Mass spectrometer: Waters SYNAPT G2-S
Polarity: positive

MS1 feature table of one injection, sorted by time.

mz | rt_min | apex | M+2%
984.905 | 13.15 | 6.9e3 | -
982.277 | 13.15 | 6.4e3 | -
982.432 | 13.15 | 5.9e3 | -
985.586 | 13.15 | 5.7e3 | -
984.958 | 13.15 | 5.6e3 | -
982.169 | 13.15 | 5.1e3 | -
984.800 | 13.15 | 4.8e3 | -
1169.017 | 13.15 | 4.7e3 | -
1166.638 | 13.15 | 4.5e3 | -
936.362 | 13.15 | 4.5e3 | -
984.589 | 13.15 | 4.3e3 | -
982.590 | 13.15 | 3.6e3 | -
936.311 | 13.15 | 3.4e3 | -
995.439 | 13.15 | 3.0e3 | -
1168.890 | 13.15 | 2.8e3 | -
935.713 | 13.15 | 2.7e3 | -
936.465 | 13.15 | 2.4e3 | -
1101.077 | 13.15 | 2.2e3 | -
933.062 | 13.15 | 1.9e3 | -
982.007 | 13.15 | 1.5e3 | -
1166.391 | 13.17 | 8.3e3 | -
1036.849 | 13.17 | 7.3e3 | -
985.855 | 13.17 | 7.3e3 | -
1040.127 | 13.17 | 7.1e3 | -
984.695 | 13.17 | 6.5e3 | -
985.594 | 13.17 | 6.3e3 | -
984.747 | 13.17 | 5.9e3 | -
1037.068 | 13.17 | 5.8e3 | -
985.802 | 13.17 | 5.7e3 | -
982.114 | 13.17 | 5.7e3 | -
984.640 | 13.17 | 5.6e3 | -
1037.015 | 13.17 | 5.6e3 | -
985.484 | 13.17 | 5.6e3 | -
982.379 | 13.17 | 5.1e3 | -
985.536 | 13.17 | 5.0e3 | -
1036.621 | 13.17 | 4.5e3 | -
982.489 | 13.17 | 4.3e3 | -
982.323 | 13.17 | 4.0e3 | -
933.162 | 13.17 | 3.1e3 | -
1099.831 | 13.20 | 7.4e3 | 42
1039.171 | 13.20 | 7.2e3 | -
1040.020 | 13.20 | 5.0e3 | -
122.964 | 13.23 | 1.1e3 | -
248.863 | 13.25 | 9.9e2 | -
141.959 | 13.27 | 5.7e3 | -
230.890 | 13.27 | 3.4e3 | -
115.979 | 13.27 | 7.6e2 | -
246.862 | 13.29 | 6.3e3 | -
116.974 | 13.29 | 4.8e3 | -
160.964 | 13.29 | 4.0e3 | -
114.959 | 13.29 | 1.7e3 | -
318.791 | 13.29 | 1.4e3 | -
112.980 | 13.29 | 1.3e3 | -
111.968 | 13.29 | 9.3e2 | -
174.991 | 13.29 | 7.3e2 | -
131.985 | 13.29 | 7.0e2 | -
306.894 | 13.29 | 6.5e2 | -
332.818 | 13.29 | 4.3e2 | -
260.889 | 13.30 | 3.4e3 | 13
139.988 | 13.30 | 1.2e3 | -
138.959 | 13.30 | 1.2e3 | -
258.890 | 13.30 | 8.0e2 | -
244.867 | 13.30 | 6.8e2 | -
217.883 | 13.30 | 6.4e2 | -
1166.442 | 13.30 | 5.9e2 | -
137.964 | 13.30 | 5.3e2 | -
155.985 | 13.30 | 5.2e2 | -
202.872 | 13.30 | 4.8e2 | -
139.963 | 13.30 | 4.6e2 | -
172.862 | 13.30 | 4.0e2 | -
157.965 | 13.32 | 5.1e2 | -
363.789 | 13.34 | 6.4e2 | -
234.887 | 13.34 | 4.9e2 | -
377.815 | 13.34 | 4.2e2 | -
132.970 | 13.34 | 3.8e2 | -
137.987 | 13.35 | 1.4e3 | -
114.966 | 13.35 | 5.1e2 | -
258.886 | 13.37 | 6.2e2 | -
277.892 | 13.37 | 5.5e2 | -
217.859 | 13.39 | 4.1e2 | -
195.912 | 13.49 | 3.9e2 | -
159.956 | 13.55 | 1.2e3 | -
173.983 | 13.62 | 3.8e2 | -
